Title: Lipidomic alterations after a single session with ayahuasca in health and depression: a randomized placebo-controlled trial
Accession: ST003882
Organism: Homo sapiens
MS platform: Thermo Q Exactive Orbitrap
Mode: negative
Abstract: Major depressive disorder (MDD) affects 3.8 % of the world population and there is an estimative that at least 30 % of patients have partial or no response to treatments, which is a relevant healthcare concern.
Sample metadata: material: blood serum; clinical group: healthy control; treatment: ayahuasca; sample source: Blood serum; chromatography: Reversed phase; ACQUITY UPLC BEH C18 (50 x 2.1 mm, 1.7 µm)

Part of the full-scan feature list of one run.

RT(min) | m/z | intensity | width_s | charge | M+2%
11.51 | 341.137 | 2.1e5 | 21 | - | -
11.51 | 178.978 | 1.8e5 | 22 | - | -
11.51 | 225.995 | 1.7e5 | 6 | - | -
11.53 | 703.734 | 3.8e5 | 7 | 1 | -
11.53 | 241.071 | 1.8e5 | 4 | - | -
11.53 | 484.313 | 1.5e5 | 11 | - | -
11.54 | 621.001 | 2.6e5 | 63 | - | -
11.54 | 495.442 | 2.3e5 | 7 | - | -
11.54 | 335.127 | 2.1e5 | 11 | - | -
11.54 | 670.575 | 2.0e5 | 14 | - | -
11.54 | 126.093 | 1.9e5 | 10 | - | -
11.54 | 668.603 | 1.9e5 | 5 | - | -
11.55 | 141.011 | 4.0e5 | 27 | - | -
11.55 | 125.097 | 2.7e5 | 66 | - | -
11.55 | 159.103 | 2.0e5 | 6 | - | -
11.55 | 349.142 | 2.0e5 | 9 | - | -
11.56 | 669.296 | 2.8e5 | 36 | - | -
11.56 | 394.271 | 2.4e5 | 14 | - | -
11.56 | 365.236 | 2.2e5 | 17 | - | -
11.56 | 137.061 | 2.1e5 | 7 | - | -
11.56 | 687.363 | 1.6e5 | 6 | - | -
11.56 | 295.095 | 1.6e5 | 4 | - | -
11.57 | 347.171 | 3.9e5 | 92 | - | -
11.57 | 369.128 | 2.5e5 | 15 | - | -
11.57 | 485.309 | 2.1e5 | 25 | - | -
11.57 | 718.753 | 2.1e5 | 5 | - | -
11.57 | 337.206 | 2.1e5 | 7 | - | -
11.57 | 311.127 | 1.9e5 | 9 | - | -
11.57 | 371.244 | 1.6e5 | 6 | - | -
11.59 | 327.145 | 3.4e5 | 106 | - | -
11.59 | 422.302 | 2.9e5 | 47 | - | -
11.59 | 487.291 | 2.5e5 | 38 | - | -
11.59 | 471.260 | 1.9e5 | 13 | - | -
11.59 | 315.254 | 1.9e5 | 14 | - | -
11.60 | 745.781 | 3.1e5 | 6 | - | -
11.60 | 563.577 | 2.0e5 | 4 | - | -
11.60 | 461.276 | 2.0e5 | 12 | - | -
11.60 | 418.216 | 2.0e5 | 6 | - | -
11.60 | 327.218 | 1.9e5 | 16 | - | -
11.60 | 483.174 | 1.8e5 | 9 | - | -
11.60 | 291.145 | 1.7e5 | 5 | - | -
11.60 | 396.931 | 1.7e5 | 3 | - | -
11.60 | 201.150 | 1.6e5 | 8 | - | -
11.60 | 437.195 | 1.4e5 | 6 | - | -
11.61 | 473.276 | 2.9e5 | 9 | - | -
11.61 | 577.593 | 2.1e5 | 11 | - | -
11.61 | 144.111 | 2.0e5 | 17 | - | -
11.61 | 141.012 | 2.0e5 | 7 | - | -
11.61 | 283.119 | 1.6e5 | 11 | - | -
11.61 | 211.098 | 1.6e5 | 9 | - | -
11.62 | 759.796 | 2.7e5 | 8 | - | -
11.62 | 464.016 | 2.4e5 | 28 | - | -
11.62 | 457.999 | 2.1e5 | 22 | - | -
11.62 | 264.161 | 1.9e5 | 9 | - | -
11.62 | 217.088 | 1.8e5 | 8 | - | -
11.62 | 277.129 | 1.6e5 | 6 | - | -
11.65 | 409.405 | 2.5e5 | 27 | - | -
11.65 | 353.174 | 2.2e5 | 12 | - | -
11.66 | 199.053 | 2.0e5 | 16 | - | -
11.66 | 317.124 | 2.0e5 | 5 | - | -
11.66 | 469.353 | 1.6e5 | 4 | - | -
11.66 | 413.327 | 1.5e5 | 7 | - | -
11.67 | 194.989 | 2.4e5 | 51 | - | -
11.67 | 243.087 | 2.3e5 | 22 | - | -
11.67 | 540.347 | 2.1e5 | 6 | - | -
11.67 | 150.002 | 1.9e5 | 13 | - | -
11.68 | 151.040 | 3.3e5 | 115 | - | -
11.68 | 413.255 | 1.7e5 | 8 | - | -
11.69 | 158.127 | 3.5e5 | 145 | - | -
11.69 | 387.166 | 3.2e5 | 92 | - | -
11.69 | 787.827 | 3.0e5 | 8 | - | -
11.69 | 801.842 | 2.7e5 | 6 | - | -
11.69 | 377.182 | 2.0e5 | 9 | - | -
11.69 | 166.087 | 2.0e5 | 18 | - | -
11.69 | 450.198 | 1.9e5 | 13 | - | -
11.70 | 339.327 | 4.3e5 | 80 | - | -
11.70 | 477.326 | 2.7e5 | 4 | - | -
11.70 | 1164.896 | 2.5e5 | 6 | - | -
11.70 | 397.162 | 2.3e5 | 5 | - | -
11.70 | 397.332 | 2.2e5 | 7 | - | -
11.70 | 245.176 | 2.0e5 | 16 | - | -
11.70 | 503.250 | 1.8e5 | 6 | - | -
11.70 | 467.374 | 1.6e5 | 5 | - | -
11.72 | 379.198 | 3.1e5 | 89 | - | -
11.72 | 383.144 | 2.7e5 | 40 | - | -
11.72 | 139.077 | 2.5e5 | 97 | - | -
11.72 | 515.323 | 2.4e5 | 14 | - | -
11.72 | 459.224 | 2.1e5 | 11 | - | -
11.72 | 203.093 | 2.1e5 | 6 | - | -
11.72 | 321.112 | 1.8e5 | 4 | - | -
11.72 | 477.234 | 1.8e5 | 6 | - | -
11.72 | 279.101 | 1.7e5 | 6 | - | -
11.73 | 188.035 | 2.9e5 | 33 | - | -
11.73 | 321.156 | 2.7e5 | 98 | - | -
11.73 | 277.129 | 2.0e5 | 7 | - | -
11.73 | 117.056 | 1.7e5 | 3 | - | -
11.74 | 447.224 | 3.1e5 | 69 | - | -
11.74 | 427.234 | 2.5e5 | 8 | - | -
11.74 | 423.421 | 2.3e5 | 9 | - | -
11.74 | 343.249 | 1.9e5 | 6 | - | -
11.75 | 445.244 | 4.3e5 | 95 | - | -
11.75 | 202.029 | 3.8e5 | 6 | - | -
11.75 | 415.198 | 3.8e5 | 45 | - | -
11.75 | 459.327 | 3.3e5 | 77 | - | -
11.75 | 391.198 | 3.0e5 | 68 | - | -
11.75 | 173.082 | 2.9e5 | 102 | - | -
11.75 | 357.156 | 2.8e5 | 34 | - | -
11.75 | 829.875 | 2.4e5 | 5 | - | -
11.75 | 126.092 | 1.9e5 | 12 | - | -
11.75 | 250.982 | 1.8e5 | 9 | - | -
11.75 | 269.103 | 1.7e5 | 9 | - | -
11.75 | 111.045 | 1.5e5 | 5 | - | -
11.76 | 371.171 | 4.0e5 | 36 | - | -
11.76 | 417.250 | 3.1e5 | 107 | - | -
11.76 | 112.077 | 3.0e5 | 115 | - | -
11.76 | 267.124 | 2.2e5 | 5 | - | -
11.76 | 243.197 | 2.0e5 | 11 | - | -
11.76 | 110.976 | 2.0e5 | 35 | - | -
11.76 | 464.016 | 2.0e5 | 17 | - | -
11.76 | 141.092 | 1.9e5 | 16 | - | -
11.76 | 141.053 | 1.7e5 | 10 | - | -
11.76 | 391.234 | 1.7e5 | 5 | - | -
11.78 | 187.098 | 4.1e5 | 110 | - | -
11.78 | 501.271 | 2.4e5 | 14 | - | -
11.78 | 224.023 | 2.1e5 | 4 | - | -
11.79 | 319.176 | 3.3e5 | 102 | - | -
11.79 | 141.023 | 3.2e5 | 30 | - | -
11.79 | 687.572 | 2.7e5 | 12 | - | -
11.79 | 425.327 | 2.7e5 | 79 | - | -
11.79 | 382.341 | 2.7e5 | 29 | - | -
11.79 | 311.150 | 2.5e5 | 90 | - | -
11.79 | 517.265 | 2.3e5 | 10 | - | -
11.79 | 443.229 | 2.3e5 | 41 | - | -
11.79 | 335.127 | 2.2e5 | 6 | - | -
11.79 | 352.213 | 2.1e5 | 17 | - | -
11.80 | 311.223 | 2.7e5 | 77 | - | -
11.80 | 409.332 | 2.6e5 | 51 | - | -
11.81 | 256.200 | 3.1e5 | 85 | - | -
11.81 | 371.280 | 2.3e5 | 12 | - | -
11.81 | 187.061 | 2.2e5 | 10 | - | -
11.82 | 361.187 | 4.3e5 | 95 | - | -
11.82 | 239.129 | 4.2e5 | 84 | - | -
11.82 | 363.203 | 4.0e5 | 87 | - | -
11.82 | 295.095 | 2.2e5 | 11 | - | -
11.82 | 433.281 | 1.7e5 | 6 | - | -
11.84 | 301.202 | 3.3e5 | 81 | - | -
11.84 | 323.221 | 3.0e5 | 104 | - | -
11.84 | 531.317 | 2.7e5 | 18 | - | -
11.84 | 495.442 | 2.6e5 | 14 | - | -
11.84 | 116.929 | 2.2e5 | 9 | - | -
11.84 | 131.071 | 2.1e5 | 12 | - | -
11.85 | 313.130 | 3.5e5 | 80 | - | -
11.85 | 213.113 | 3.3e5 | 98 | - | -
11.85 | 401.255 | 3.0e5 | 70 | - | -
11.85 | 269.140 | 2.7e5 | 97 | - | -
11.85 | 313.275 | 2.6e5 | 56 | - | -
11.85 | 457.281 | 2.6e5 | 70 | - | -
11.85 | 255.088 | 2.0e5 | 10 | - | -
11.85 | 436.183 | 1.9e5 | 8 | - | -
11.85 | 325.165 | 1.9e5 | 12 | - | -
11.85 | 418.215 | 1.9e5 | 7 | - | -
11.86 | 341.233 | 3.8e5 | 96 | - | -
11.86 | 403.270 | 3.1e5 | 84 | - | -
11.86 | 373.223 | 3.1e5 | 89 | - | -
11.86 | 445.208 | 2.8e5 | 71 | - | -
11.86 | 253.107 | 2.7e5 | 53 | - | -
11.86 | 377.182 | 2.1e5 | 4 | - | -
11.86 | 670.574 | 2.0e5 | 6 | - | -
11.86 | 457.999 | 1.5e5 | 12 | - | -
11.87 | 405.213 | 3.6e5 | 101 | - | -
11.87 | 333.192 | 3.1e5 | 105 | - | -
11.87 | 317.124 | 2.6e5 | 25 | - | -
11.87 | 661.549 | 2.3e5 | 29 | - | -
11.87 | 203.093 | 2.0e5 | 6 | - | -
11.87 | 489.191 | 2.0e5 | 6 | - | -
11.87 | 467.374 | 1.8e5 | 9 | - | -
11.88 | 389.218 | 4.4e5 | 54 | - | -
11.88 | 215.165 | 3.4e5 | 90 | - | -
11.88 | 385.223 | 2.6e5 | 78 | - | -
11.88 | 135.045 | 2.5e5 | 45 | - | -
11.88 | 297.135 | 2.4e5 | 16 | - | -
11.88 | 207.066 | 1.7e5 | 10 | - | -
11.88 | 353.199 | 1.7e5 | 6 | - | -
11.88 | 225.150 | 1.7e5 | 6 | - | -
11.90 | 429.213 | 3.4e5 | 82 | - | -
11.90 | 202.030 | 2.9e5 | 5 | - | -
11.90 | 377.218 | 2.8e5 | 56 | - | -
11.90 | 396.147 | 2.3e5 | 12 | - | -
11.90 | 297.207 | 2.2e5 | 6 | - | -
11.90 | 243.087 | 1.9e5 | 5 | - | -
11.90 | 413.254 | 1.7e5 | 5 | - | -
11.91 | 467.206 | 2.4e5 | 8 | - | -
11.91 | 128.035 | 2.3e5 | 6 | - | -
11.91 | 400.998 | 2.2e5 | 5 | - | -
11.91 | 277.129 | 2.0e5 | 9 | - | -
11.91 | 351.158 | 1.6e5 | 6 | - | -
11.92 | 343.176 | 4.4e5 | 97 | - | -
11.92 | 423.179 | 3.2e5 | 104 | - | -
11.92 | 325.201 | 3.1e5 | 87 | - | -
11.92 | 153.092 | 3.0e5 | 103 | - | -
11.92 | 459.224 | 2.9e5 | 8 | - | -
11.92 | 367.285 | 2.8e5 | 76 | - | -
11.92 | 214.109 | 2.6e5 | 19 | - | -
11.92 | 509.354 | 2.5e5 | 51 | - | -
11.92 | 470.279 | 2.2e5 | 6 | - | -
11.92 | 126.092 | 2.0e5 | 6 | - | -
11.92 | 169.051 | 1.8e5 | 12 | - | -
11.93 | 325.238 | 4.3e5 | 41 | - | -
11.93 | 429.249 | 3.5e5 | 65 | - | -
11.93 | 507.478 | 3.3e5 | 93 | - | -
11.93 | 271.192 | 3.3e5 | 143 | - | -
11.93 | 172.142 | 3.0e5 | 99 | - | -
11.93 | 385.188 | 3.0e5 | 100 | - | -
11.93 | 291.145 | 2.1e5 | 10 | - | -
11.93 | 425.195 | 1.8e5 | 7 | - | -
11.93 | 150.002 | 1.7e5 | 4 | - | -
11.93 | 353.342 | 1.6e5 | 11 | - | -
11.94 | 345.192 | 3.6e5 | 74 | - | -
11.94 | 433.244 | 3.3e5 | 89 | - | -
11.94 | 399.203 | 2.8e5 | 100 | - | -
11.94 | 297.171 | 2.1e5 | 15 | - | -
11.94 | 339.158 | 2.1e5 | 14 | - | -
11.94 | 431.192 | 2.0e5 | 9 | - | -
11.94 | 257.052 | 1.9e5 | 6 | - | -
11.94 | 425.364 | 1.7e5 | 6 | - | -
11.94 | 355.213 | 1.7e5 | 8 | - | -
11.94 | 197.119 | 1.6e5 | 8 | - | -
11.94 | 517.265 | 1.6e5 | 4 | - | -
11.96 | 213.016 | 3.3e5 | 100 | - | -
11.96 | 355.285 | 3.1e5 | 77 | - | -
11.96 | 101.061 | 2.3e5 | 24 | - | -
11.96 | 475.175 | 2.0e5 | 6 | - | -
11.96 | 170.911 | 1.8e5 | 4 | - | -
11.97 | 231.124 | 2.5e5 | 101 | - | -
11.97 | 471.260 | 2.3e5 | 20 | - | -
11.97 | 618.298 | 2.2e5 | 7 | - | -
11.98 | 381.263 | 4.3e5 | 95 | - | -
11.98 | 475.255 | 4.2e5 | 89 | - | -
11.98 | 283.155 | 3.7e5 | 95 | - | -
11.98 | 401.182 | 3.1e5 | 47 | - | -
11.98 | 257.176 | 2.8e5 | 98 | - | -
11.98 | 549.525 | 2.6e5 | 60 | - | -
11.98 | 517.302 | 2.6e5 | 49 | - | -
11.98 | 643.555 | 2.4e5 | 16 | - | -
11.98 | 387.239 | 2.0e5 | 17 | - | -
11.99 | 242.221 | 4.4e5 | 58 | - | -
11.99 | 215.129 | 4.1e5 | 67 | - | -
11.99 | 270.252 | 3.3e5 | 77 | - | -
11.99 | 503.286 | 3.2e5 | 88 | - | -
11.99 | 327.218 | 3.2e5 | 66 | - | -
11.99 | 329.197 | 2.6e5 | 25 | - | -
11.99 | 127.040 | 2.3e5 | 98 | - | -
11.99 | 436.183 | 1.7e5 | 8 | - | -
11.99 | 437.400 | 1.5e5 | 6 | - | -
12.00 | 329.233 | 3.5e5 | 58 | - | -
12.00 | 487.255 | 3.3e5 | 23 | - | -
12.00 | 197.963 | 2.8e5 | 49 | - | -
12.00 | 211.098 | 2.7e5 | 20 | - | -
12.00 | 394.271 | 2.1e5 | 16 | - | -
12.00 | 269.103 | 1.9e5 | 10 | - | -
12.00 | 178.978 | 1.9e5 | 7 | - | -
12.00 | 259.082 | 1.8e5 | 5 | - | -
12.02 | 411.348 | 4.0e5 | 90 | - | -
12.02 | 255.160 | 3.3e5 | 66 | - | -
12.02 | 311.259 | 2.9e5 | 78 | - | -
12.02 | 523.256 | 2.5e5 | 9 | - | -
12.02 | 489.191 | 2.3e5 | 5 | - | -
12.02 | 515.285 | 2.1e5 | 4 | - | -
12.02 | 243.196 | 2.0e5 | 14 | - | -
12.02 | 211.059 | 1.8e5 | 9 | - | -
12.02 | 236.106 | 1.7e5 | 5 | - | -
12.02 | 341.207 | 1.5e5 | 4 | - | -
12.03 | 298.247 | 4.3e5 | 87 | - | -
12.03 | 417.323 | 4.1e5 | 46 | - | -
12.03 | 199.134 | 3.2e5 | 100 | - | -
12.03 | 475.291 | 2.7e5 | 40 | - | -
12.03 | 247.119 | 2.5e5 | 11 | - | -
12.03 | 369.192 | 2.3e5 | 14 | - | -
12.03 | 491.249 | 2.3e5 | 21 | - | -
12.03 | 240.160 | 1.9e5 | 4 | - | -
12.03 | 141.061 | 1.5e5 | 8 | - | -
12.04 | 227.129 | 3.9e5 | 100 | - | -
12.04 | 303.182 | 3.7e5 | 103 | - | -
12.04 | 461.240 | 3.6e5 | 68 | - | -
12.04 | 257.240 | 2.5e5 | 38 | - | -
12.04 | 383.317 | 2.2e5 | 28 | - | -
12.04 | 325.166 | 2.2e5 | 10 | - | -
12.04 | 399.275 | 2.1e5 | 11 | - | -
12.04 | 343.249 | 2.1e5 | 22 | - | -
12.04 | 423.421 | 2.1e5 | 9 | - | -
12.04 | 469.158 | 1.8e5 | 11 | - | -
12.05 | 345.228 | 4.3e5 | 83 | - | -
12.05 | 287.187 | 3.8e5 | 86 | - | -
12.05 | 343.213 | 3.4e5 | 73 | - | -
12.05 | 461.276 | 3.1e5 | 45 | - | -
12.05 | 473.239 | 3.0e5 | 72 | - | -
12.05 | 457.245 | 2.9e5 | 90 | - | -
12.05 | 519.149 | 2.7e5 | 13 | - | -
12.05 | 485.275 | 2.5e5 | 12 | - | -
12.05 | 353.216 | 2.3e5 | 9 | - | -
12.05 | 197.082 | 2.2e5 | 46 | - | -
12.05 | 325.142 | 2.1e5 | 10 | - | -
12.05 | 369.265 | 2.1e5 | 27 | - | -
12.05 | 111.045 | 2.1e5 | 12 | - | -
12.05 | 397.162 | 2.0e5 | 9 | - | -
12.05 | 323.169 | 1.8e5 | 12 | - | -
12.06 | 371.208 | 4.2e5 | 84 | - | -
12.06 | 269.176 | 3.0e5 | 84 | - | -
12.06 | 340.294 | 2.5e5 | 81 | - | -
12.06 | 409.405 | 2.4e5 | 30 | - | -
12.06 | 172.106 | 2.2e5 | 19 | - | -
12.06 | 187.061 | 2.1e5 | 11 | - | -
12.06 | 491.286 | 2.0e5 | 6 | - | -
12.06 | 494.224 | 1.9e5 | 11 | - | -
12.06 | 397.224 | 1.9e5 | 17 | - | -
12.06 | 422.205 | 1.8e5 | 10 | - | -
12.08 | 285.271 | 4.1e5 | 65 | - | -
12.08 | 459.260 | 4.0e5 | 82 | - | -
12.08 | 305.161 | 3.9e5 | 79 | - | -
12.08 | 433.209 | 3.9e5 | 83 | - | -
12.08 | 301.129 | 3.6e5 | 125 | - | -
12.08 | 206.995 | 3.4e5 | 95 | - | -
12.08 | 245.139 | 3.3e5 | 95 | - | -
12.08 | 261.135 | 2.8e5 | 113 | - | -
12.08 | 352.213 | 2.3e5 | 28 | - | -
12.08 | 395.353 | 1.8e5 | 4 | - | -
12.08 | 245.176 | 1.7e5 | 11 | - | -
12.09 | 341.270 | 4.0e5 | 69 | - | -
12.09 | 285.135 | 3.7e5 | 100 | - | -
12.09 | 296.066 | 3.5e5 | 66 | - | -
12.09 | 381.374 | 3.3e5 | 92 | - | -
12.09 | 424.388 | 2.4e5 | 12 | - | -
12.09 | 341.306 | 2.4e5 | 21 | - | -
12.09 | 427.234 | 2.1e5 | 7 | - | -
12.09 | 291.145 | 2.1e5 | 9 | - | -
12.09 | 214.109 | 1.9e5 | 9 | - | -
12.09 | 355.153 | 1.7e5 | 12 | - | -
12.10 | 309.205 | 3.3e5 | 79 | - | -
12.10 | 155.108 | 3.3e5 | 95 | - | -
12.10 | 399.239 | 3.2e5 | 62 | - | -
12.10 | 343.140 | 2.7e5 | 42 | - | -
12.10 | 351.252 | 2.5e5 | 36 | - | -
12.10 | 347.208 | 2.5e5 | 61 | - | -
12.10 | 381.132 | 2.3e5 | 29 | - | -
12.10 | 479.323 | 1.9e5 | 4 | - | -
12.10 | 465.986 | 1.6e5 | 6 | - | -
12.11 | 299.186 | 4.3e5 | 78 | - | -
12.11 | 361.224 | 4.2e5 | 77 | - | -
12.11 | 489.271 | 3.1e5 | 84 | - | -
12.11 | 371.244 | 2.2e5 | 33 | - | -
12.11 | 261.171 | 2.0e5 | 9 | - | -
12.11 | 432.951 | 1.8e5 | 6 | - | -
12.11 | 413.327 | 1.7e5 | 4 | - | -
12.12 | 202.030 | 3.7e5 | 6 | - | -
12.12 | 127.076 | 2.8e5 | 115 | - | -
12.12 | 341.160 | 2.5e5 | 57 | - | -
12.12 | 487.255 | 2.3e5 | 19 | - | -
12.12 | 215.010 | 2.0e5 | 6 | - | -
12.12 | 167.071 | 1.9e5 | 25 | - | -
12.14 | 413.221 | 4.2e5 | 122 | - | -
12.14 | 206.155 | 2.7e5 | 48 | - | -
12.14 | 353.173 | 2.6e5 | 20 | - | -
12.14 | 141.023 | 2.6e5 | 11 | - | -
12.14 | 487.291 | 2.2e5 | 9 | - | -
12.14 | 169.051 | 2.0e5 | 34 | - | -
12.14 | 483.173 | 1.7e5 | 6 | - | -
12.15 | 113.061 | 4.2e5 | 108 | - | -
12.15 | 110.976 | 2.8e5 | 56 | - | -
12.15 | 385.260 | 2.8e5 | 68 | - | -
12.15 | 517.265 | 2.3e5 | 14 | - | -
12.16 | 359.208 | 3.9e5 | 97 | - | -
12.16 | 303.145 | 3.4e5 | 80 | - | -
12.16 | 283.119 | 2.9e5 | 56 | - | -
12.16 | 495.442 | 2.3e5 | 17 | - | -
12.16 | 126.092 | 2.3e5 | 25 | - | -
12.16 | 255.088 | 1.9e5 | 4 | - | -
12.16 | 397.200 | 1.9e5 | 4 | - | -
12.17 | 271.155 | 3.3e5 | 33 | - | -
12.17 | 287.150 | 3.3e5 | 110 | - | -
12.17 | 329.197 | 2.5e5 | 22 | - | -
12.17 | 194.989 | 2.0e5 | 9 | - | -
12.17 | 467.374 | 1.9e5 | 9 | - | -
12.17 | 325.106 | 1.5e5 | 9 | - | -
12.17 | 385.296 | 1.4e5 | 4 | - | -
12.18 | 257.212 | 3.7e5 | 75 | - | -
12.18 | 453.395 | 3.6e5 | 27 | - | -
12.18 | 353.270 | 2.1e5 | 17 | - | -
12.18 | 149.061 | 2.1e5 | 12 | - | -
12.18 | 295.153 | 2.1e5 | 4 | - | -
12.18 | 431.192 | 2.1e5 | 14 | - | -
12.18 | 195.103 | 2.0e5 | 24 | - | -
12.20 | 294.179 | 3.5e5 | 89 | - | -
12.20 | 375.239 | 3.0e5 | 76 | - | -
12.20 | 150.002 | 2.6e5 | 15 | - | -
12.20 | 357.228 | 2.6e5 | 68 | - | -
12.20 | 282.252 | 2.3e5 | 24 | - | -
12.20 | 459.224 | 2.2e5 | 37 | - | -
12.21 | 166.087 | 2.7e5 | 52 | - | -
12.21 | 517.302 | 2.7e5 | 39 | - | -
12.21 | 392.156 | 2.2e5 | 17 | - | -
